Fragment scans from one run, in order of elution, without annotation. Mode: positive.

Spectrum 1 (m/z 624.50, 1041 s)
strong (>30%): 616.1794 617.1837
medium (5-30%): 534.2914 557.1628 608.3143 609.3130 610.1885 611.1801 614.1877 618.1824
weak (<5%): 355.0712 357.0705 535.3032 549.2361 558.1656 605.3259 610.3104 612.1840 615.1881 619.3870 621.3376

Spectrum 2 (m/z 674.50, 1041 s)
strong (>30%): 616.1760 617.1741
medium (5-30%): 227.1972 534.2944 610.1413 614.1830 615.2013 618.1795 638.1615 654.1318 655.1300 663.4003 672.1450
weak (<5%): 221.0841 341.0145 429.0938 430.0909 518.3096 535.3015 536.2980 557.1611 584.3113 608.3110 611.1297 619.1678 639.1586 652.1411 653.4326 653.9195 659.3946 661.1731 664.1517 667.4102 672.3527

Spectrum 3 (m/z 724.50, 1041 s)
strong (>30%): 184.0728 227.1977 534.2934 616.1733 617.1795 655.1321 656.1245 701.1342 703.3400 707.4396 711.4312 719.4536
medium (5-30%): 304.2930 415.2416 535.2930 611.1398 636.4322 654.1298 673.1525 692.1122 702.1204 708.4228 710.4540 710.9519 712.4377 717.2507 719.1016 720.3506 720.6359 722.1089 722.4484

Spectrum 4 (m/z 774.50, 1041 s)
strong (>30%): 184.0735 758.5714 759.5692
medium (5-30%): 518.3322 534.2927 535.2958 616.1696 737.4701 752.4880 753.4647 754.4774 755.4807 758.2288 759.2110 760.2390 760.5775 761.5897 763.4450 767.4624 770.5182
weak (<5%): 185.0772 227.2017 617.1873 756.1432 756.5731 757.3786 758.3680 765.3915 766.4699 768.4531 769.4462 770.6042

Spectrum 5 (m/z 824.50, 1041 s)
strong (>30%): 429.3709 518.3209 534.2941 616.1796 806.5579 808.5794 816.4706 817.4753 818.3647 820.5225 821.5132
medium (5-30%): 165.0911 184.0737 389.0887 475.2220 519.3281 535.3033 536.2987 605.4051 617.1818 801.4287 803.4228 804.5514 805.5574 807.5525 808.0361 808.4946 809.5919 810.6113 811.5688 814.5400 815.5338 818.4669 819.3621 820.3676 822.5399

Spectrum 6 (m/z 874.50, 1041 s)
strong (>30%): 518.3205 534.2930 616.1740 617.1768
medium (5-30%): 519.3333 535.2906 536.2913 558.2847 584.3141 585.3236 600.4674 608.3188 712.4252 850.5574 851.5318 857.5259 858.4180 859.3833 860.4856 860.5832 861.4370 862.5709 863.5140 864.5450 866.0085 866.4573 867.4761 869.5005 870.5443 871.5087 872.0200

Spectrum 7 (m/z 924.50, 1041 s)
strong (>30%): 534.2890 616.1729 617.1806
medium (5-30%): 304.2974 475.2367 518.3231 535.2949 536.2910 559.2931 654.1359 694.4109 768.2939 902.5164 903.2378 905.4707 905.9391 907.2261 908.2574 908.4789 909.2902 914.2227 915.3287 915.5132 918.2516 918.5787 920.0375 920.5208 921.5239 922.0142 922.6255

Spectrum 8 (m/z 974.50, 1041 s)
strong (>30%): 534.2922 616.1763
medium (5-30%): 475.2177 518.3193 519.3317 535.2950 584.3056 608.3153 655.1429 694.3881 902.2029 916.1842 952.5461 954.1815 954.3879 954.6131 956.1483 956.7467 958.4697 959.9982 960.5770 963.3408 963.5078 963.6182 964.3448 964.9633 965.5508 966.3569 966.4189 967.3721 967.4512 968.4012 970.1185 970.4650 972.5499 972.6014

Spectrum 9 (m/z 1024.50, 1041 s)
strong (>30%): 534.2963 616.1784
medium (5-30%): 518.3271 535.3043 536.3036 584.3235 617.1767 986.5831 1001.5361 1002.0352 1004.4543 1004.6673 1005.3863 1005.9774 1006.4388 1007.5915 1009.6124 1010.8791 1013.4940 1013.6558 1014.5394 1015.5262 1016.6687 1018.6247 1019.3728 1020.4069 1020.5718 1021.5439 1022.5211

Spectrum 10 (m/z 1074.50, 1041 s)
strong (>30%): 534.2959 535.2996 616.1808
medium (5-30%): 475.2254 518.3265 536.3104 584.3143 599.1486 608.3132 617.1855 766.0252 1051.5073 1051.7640 1052.0963 1052.4886 1053.5754 1054.6787 1055.3419 1055.5784 1056.5890 1058.5310 1060.0867 1061.3993 1061.5670 1063.5669 1063.6827 1065.6716 1066.6080 1068.6163 1070.5878 1071.5668 1072.1951

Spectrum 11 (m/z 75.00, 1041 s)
strong (>30%): 59.0495
medium (5-30%): 53.0029 55.0533 61.0269 69.0447 70.0653 72.0818
weak (<5%): 51.0231 53.0382 57.0584 58.0289 60.0449 60.0814 65.0395 68.0511 72.0431

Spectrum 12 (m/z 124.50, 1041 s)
strong (>30%): 58.0641 118.0857
medium (5-30%): 59.0483 59.0713 65.0385 72.0796 73.0629 77.0368 91.0539 96.0753 107.0728 108.0784 109.0087 111.0880 114.0889 119.0889 120.0866 121.0288 122.0933
weak (<5%): 55.0541 58.0268 60.0521 61.0294 62.9304 67.0532 78.0314 79.0495 93.0316 93.0563 100.0759 105.0734 106.0640 117.0756 119.0658 121.0949 122.0239

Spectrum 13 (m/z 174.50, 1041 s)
strong (>30%): 77.0376 105.0699 107.0467 135.0431 149.0215 158.1516 163.0386
medium (5-30%): 57.0707 58.0652 59.0488 65.0379 73.0649 79.0533 80.0491 88.0199 91.0523 92.0505 102.0892 117.0554 127.0322 128.0595 130.0610 131.0783 132.0715 133.0643 135.0973 145.0760 151.1112 155.1148 156.0804 157.0769 158.0974 161.0982 162.1112 170.0948 171.1442

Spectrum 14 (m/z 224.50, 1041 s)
strong (>30%): 149.0231 159.0654 165.0581 205.1579 220.1815
medium (5-30%): 57.0690 73.0645 77.0387 79.0538 91.0530 93.0690 95.0824 109.1020 119.0485 121.0632 123.0830 129.0663 130.0741 140.9998 145.0985 155.0704 158.0257 177.1293 178.0667 199.1526 200.2001 206.1622 207.1649 208.1773 209.0958 210.1328 212.1819 213.1670 217.1121 219.1763 222.1088

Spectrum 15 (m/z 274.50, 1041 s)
strong (>30%): 149.0247
medium (5-30%): 150.0273 205.0865 223.1350 256.2999
weak (<5%): 57.0709 121.0287 159.1148 167.0335 201.0484 239.1588 241.1926 255.1786 257.3041 270.2800

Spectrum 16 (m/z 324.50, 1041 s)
strong (>30%): 304.2983 305.3035
medium (5-30%): 91.0535 212.2357
weak (<5%): 58.0644 213.2393 275.2031 277.2146 293.2094 295.2281 305.1821 306.3064 311.2111 314.3396

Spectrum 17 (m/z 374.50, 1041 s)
strong (>30%): 85.0282 105.0698 149.0213 296.2934 351.2108 355.0748 367.1901 369.1728
medium (5-30%): 129.0543 135.1152 147.0715 167.0337 227.1906 266.9980 277.2143 297.2996 307.2214 327.2495 333.2671 339.2525 341.0886 347.2582 350.2920 352.2120 353.2149 357.2858 363.1769 363.2599 365.1590 365.2982 367.2420 368.1933 370.1689 371.2312

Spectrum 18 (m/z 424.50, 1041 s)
strong (>30%): 105.0686 405.1453 407.1407
medium (5-30%): 106.0729 112.8938 121.0638 147.0765 149.0216 179.1056 185.1157 191.1033 201.0433 207.0332 243.1860 277.2112 295.1098 297.2942 361.2873 373.2695 383.2883 393.2575 397.3065 401.2267 403.2421 406.1465 407.2711 408.1385 408.3195 409.1781 409.3108 411.2635 413.2639 415.2801 418.2906 419.1990 421.2323

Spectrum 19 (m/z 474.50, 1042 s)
strong (>30%): 184.0727
medium (5-30%): 185.0767
weak (<5%): 124.9996

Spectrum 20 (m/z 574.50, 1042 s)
strong (>30%): 570.3571 571.3600
medium (5-30%): 104.1069 184.0739 525.2349 552.3441 553.3474 558.2958 559.3016 568.3358 569.3225 572.3619
weak (<5%): 86.0953 162.9561 185.0774 227.1968 496.3466 499.2233 509.2663 519.3276 526.2462 533.2658 534.2967 537.3869 551.2515 554.3375 557.2886 560.3131 561.3173 563.3297 565.3341 566.2785 566.3696 567.3141 569.4261 572.4381

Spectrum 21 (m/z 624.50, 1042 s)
strong (>30%): 616.1742 617.1769
medium (5-30%): 355.0697 534.2897 557.1612 608.3090 609.3080 610.1796 611.1864 612.1810 614.1794 615.1760 618.1808
weak (<5%): 356.0652 549.2338 558.1616 605.3199 610.3123 619.3839

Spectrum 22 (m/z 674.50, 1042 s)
strong (>30%): 616.1758 617.1797
medium (5-30%): 227.1987 534.2981 610.1429 614.1846 618.1731 638.1574 653.4152 654.1283 655.1395 663.4059 672.1389
weak (<5%): 341.0166 429.0863 430.0973 475.2140 535.3030 611.1592 615.1835 651.3553 652.1327 654.3613 655.3639 658.2581 658.5240 660.2682 661.1791 662.4282 663.1652 664.4156 665.1749 665.4121 668.4062 671.4006 672.4672

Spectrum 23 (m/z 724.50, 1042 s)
strong (>30%): 227.2016 534.2913 611.1396 616.1728 617.1747 655.1309 656.1306 701.1425 702.1422 707.4220 722.4489
medium (5-30%): 184.0750 443.0972 535.3165 608.3167 612.1345 654.1418 673.1495 701.3415 701.4600 702.3908 703.1451 703.4355 707.1471 708.4062 711.4507 712.4328 715.1311 715.3317 715.5320 716.4458 717.4182 719.4521 719.9716 722.1262

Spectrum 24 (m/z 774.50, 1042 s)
strong (>30%): 184.0741 758.5712 759.5742 760.5823
medium (5-30%): 534.2932 616.1741 617.1838 752.4775 753.4678 754.4876 755.4835 756.5585 757.5511 758.2212 758.4244 759.2224 760.0645 760.2200 761.2185 761.5868 765.3524 766.4520 770.5067
weak (<5%): 535.2932 721.4957 737.4536 751.4313 754.3691 756.4724 762.5343 763.5019 764.4032 765.4648 768.5856 769.4321 772.4336

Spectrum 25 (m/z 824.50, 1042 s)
strong (>30%): 429.3739 518.3239 534.2972 616.1726 806.5588 816.4773 817.4806 818.3574 820.5178 821.5359
medium (5-30%): 165.0900 184.0735 430.3778 475.2247 519.3234 535.2925 605.4012 617.1851 761.4587 783.3195 804.1172 804.5314 807.4901 807.5635 808.5121 808.5882 809.4968 809.5713 810.6170 812.2372 814.9924 817.4034 819.3719

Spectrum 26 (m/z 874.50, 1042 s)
strong (>30%): 518.3215 534.2949 616.1722
medium (5-30%): 475.2176 496.3355 535.3023 536.2895 544.5033 558.2905 568.3348 584.3085 584.5099 602.4682 617.1896 676.4058 851.3730 851.5070 853.5363 853.9736 855.5047 856.4976 858.5216 859.3923 859.5209 860.4072 860.5287 862.4464 863.4149 864.5093 866.5306 868.4724 868.5221 871.3503 871.4499 871.9896 872.4606

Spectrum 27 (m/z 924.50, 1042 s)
strong (>30%): 534.2916 616.1744
medium (5-30%): 475.2242 518.3206 535.3041 536.3033 584.3201 593.3358 608.3121 610.1437 617.1943 655.1305 692.3738 696.3616 752.3287 808.2816 882.2037 902.2515 902.5143 903.4033 904.5219 905.3773 906.2914 906.5069 906.5853 908.4002 909.4886 910.3906 911.0981 911.4392 912.3049 914.3531 914.5081 918.4985 920.5053 920.9802

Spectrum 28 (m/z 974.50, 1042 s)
strong (>30%): 518.3188 534.2947 616.1795 966.3245
medium (5-30%): 475.2210 496.3353 535.2960 536.3096 584.3011 608.3078 617.1782 654.1354 766.0292 930.3295 950.9774 951.5350 952.6008 953.3404 953.6042 956.1351 956.4802 957.1923 958.5950 959.0942 960.2001 962.1603 962.5214 964.3272 964.5411 965.3525 967.3292 967.6260 968.5292 970.6113 971.5240

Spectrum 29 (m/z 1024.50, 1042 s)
strong (>30%): 518.3223 534.2938 535.2932 616.1727 617.1898 1001.5711 1019.3936
medium (5-30%): 536.2919 537.3130 584.3105 608.3091 614.1910 710.3633 934.2235 1004.0792 1004.5922 1006.5106 1007.6713 1008.1355 1013.4860 1014.1097 1014.5425 1014.6509 1015.6292 1016.6021 1017.4902 1018.3643 1018.6447 1020.3292 1020.4429 1020.6369 1021.3905 1021.5259 1022.4108

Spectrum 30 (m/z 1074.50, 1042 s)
strong (>30%): 534.2955
medium (5-30%): 496.3322 518.3221 535.2928 536.2959 558.2788 584.3132 587.3163 609.3189 616.1796 617.1804 1051.5435 1052.5911 1054.8230 1055.9241 1056.4596 1056.5901 1056.7778 1058.2479 1058.6566 1059.6367 1060.3439 1063.5000 1063.6605 1064.6110 1066.3535 1066.6873 1068.4657 1069.5055 1069.5563 1069.6580 1070.5449 1070.7554 1071.3306 1071.4713 1072.5490

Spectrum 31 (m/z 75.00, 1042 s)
strong (>30%): 59.0503
medium (5-30%): 53.0028 53.0387 54.0367 60.0471 60.0807 61.0273 69.0446 70.0659
weak (<5%): 50.0153 55.0547 56.0503 58.0648 61.0481 67.0571 72.0817

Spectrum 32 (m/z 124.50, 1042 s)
strong (>30%): 58.0638 59.0484 118.0859
medium (5-30%): 51.0214 58.0273 59.0712 65.0382 68.9823 70.0682 72.0797 73.0624 77.0374 79.0459 80.0516 81.0702 91.0539 93.0317 93.0627 100.0747 105.0676 106.0670 108.0839 109.0101 114.0923 117.0606 119.0882 121.0298 121.0949 122.0959
weak (<5%): 55.0537 62.9275 69.0689 79.0544 107.0761 118.0629 121.0675

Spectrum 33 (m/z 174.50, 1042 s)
strong (>30%): 135.0443 149.0254 158.1551
medium (5-30%): 65.0399 73.0671 77.0394 79.0527 89.0602 93.0622 95.0485 102.0924 105.0682 107.0486 107.0814 117.0636 118.0770 121.0284 132.0792 133.0666 146.0948 150.0299 151.1149 152.1462 155.0753 156.0859 157.0984 158.0972 159.1548 160.0980 161.0982 162.1152 163.0415 163.1250 170.0982 171.1065 172.1104

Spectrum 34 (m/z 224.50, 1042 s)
strong (>30%): 93.0709 149.0238 165.0592 205.1591
medium (5-30%): 55.0550 57.0712 73.0652 77.0400 79.0557 91.0544 95.0858 111.1154 117.0693 121.0293 127.0527 129.0721 133.1019 141.0024 145.1015 155.0700 159.0675 161.0965 173.0861 175.1514 177.0524 177.1675 199.1585 207.0352 207.1651 214.0957 217.1072 217.1614 219.1808 220.1864 221.1116 222.1145

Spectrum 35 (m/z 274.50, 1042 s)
strong (>30%): 149.0230
medium (5-30%): 150.0252 205.0835 256.2984
weak (<5%): 57.0707 107.0825 121.0291 197.1138 201.0456 223.1316 257.2994 263.1593 265.2206 266.1490 270.1761 270.3166

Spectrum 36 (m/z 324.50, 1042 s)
strong (>30%): 304.2976 305.3020
medium (5-30%): 58.0648 91.0537 212.2361 213.2388 306.3053
weak (<5%): 92.0569 155.0690 277.2155 293.2073 295.2215 311.2157 312.3263 313.2333 315.1979

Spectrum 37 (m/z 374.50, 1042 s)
strong (>30%): 85.0265 105.0682 149.0198 296.2918 351.2079 367.1836 369.1783
medium (5-30%): 121.0630 129.0562 133.0917 135.1146 147.1139 185.0965 249.1114 266.9985 277.2087 287.1446 297.2968 307.2144 339.2526 341.0977 349.2670 352.2183 353.2260 355.0639 357.0590 357.2180 361.2308 363.1873 365.1519 365.2723 367.2324 368.1880 370.1816 371.0994 371.3161

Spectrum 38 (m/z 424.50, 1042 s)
strong (>30%): 105.0689 405.1466 407.1441
medium (5-30%): 106.0739 112.8941 121.0639 133.0966 147.0747 149.0248 179.1054 185.1192 207.0319 221.0868 251.1838 277.2136 285.0805 347.2534 355.2687 383.2934 387.3109 397.3097 400.3427 403.2136 406.1501 407.3347 408.3155 409.1856 409.3370 411.2536 414.2390 415.3112 419.2201 419.3039 421.2596 422.1678 422.3226

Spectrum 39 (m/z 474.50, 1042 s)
strong (>30%): 184.0734
medium (5-30%): 185.0772
weak (<5%): 124.9996 445.1206

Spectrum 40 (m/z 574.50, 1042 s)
strong (>30%): 570.3547 571.3590
medium (5-30%): 104.1066 184.0732 525.2327 552.3411 558.2944 559.2996 568.3347 569.3344 572.3605
weak (<5%): 227.1986 496.3397 499.2241 500.2227 509.2661 518.3184 523.2241 526.2380 533.2587 535.2949 537.4008 553.3459 554.3159 554.4182 555.2406 556.2623 557.2908 559.3773 560.2905 561.3141 562.2979 563.3150 564.2990 565.3416 566.2661

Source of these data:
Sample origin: Homo sapiens
Mass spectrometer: TripleTOF 5600+
Study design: Serum metabolomics of patients with non-alcoholic steatohepatitis (NASH) and patients with hepatocellular carcinoma arising on a NASH background (NASH-HCC). The study looks for metabolites and pathways that separate the two groups.
Material: serum
Method: SWATH positive mode
Clinical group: NASH without carcinoma
Project: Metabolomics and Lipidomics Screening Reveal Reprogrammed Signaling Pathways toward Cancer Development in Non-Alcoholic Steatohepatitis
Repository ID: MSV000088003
